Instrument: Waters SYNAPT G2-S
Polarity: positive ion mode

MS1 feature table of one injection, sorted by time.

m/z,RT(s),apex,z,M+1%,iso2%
415.2529,1105,1.1e3,-,-,-
841.6609,1105,8.6e2,1,40,-
269.2666,1105,8.4e2,-,-,-
732.5399,1105,7.6e2,-,-,-
652.4149,1105,6.5e2,-,-,-
439.1913,1105,5.8e2,-,-,-
264.1949,1105,5.5e2,-,-,-
409.2789,1105,5.4e2,-,-,-
402.4089,1105,5.2e2,-,-,-
370.3854,1105,4.9e2,-,-,-
358.0669,1105,4.5e2,-,-,-
372.2311,1105,4.4e2,-,-,-
797.7380,1105,3.6e2,-,-,-
728.5818,1105,3.6e2,-,-,-
490.0549,1105,3.5e2,-,-,-
710.2059,1110,1.0e3,-,-,-
178.1226,1110,1.0e3,-,-,-
221.1384,1110,5.9e2,-,-,-
185.1653,1110,5.4e2,-,-,-
538.4934,1110,4.6e2,-,-,-
177.1123,1113,1.2e3,-,-,-
280.1904,1113,8.7e2,-,-,-
166.1594,1113,7.9e2,-,-,-
388.2541,1113,6.7e2,-,-,-
238.1800,1113,5.5e2,-,-,-
101.0601,1113,5.0e2,-,-,-
139.1236,1118,1.0e3,-,-,-
750.5188,1118,1.0e3,-,-,-
520.3298,1118,9.7e2,-,-,-
668.6252,1118,8.7e2,-,-,-
184.1697,1118,7.1e2,-,-,-
705.1200,1118,5.5e2,-,-,-
614.4854,1118,5.4e2,-,-,-
428.3723,1118,5.0e2,-,-,-
566.5195,1118,4.2e2,-,-,-
322.2122,1122,1.1e3,-,-,-
810.7480,1122,8.1e2,-,-,-
614.1686,1122,7.9e2,-,-,-
817.6465,1122,7.7e2,-,-,-
363.3088,1122,7.3e2,-,-,-
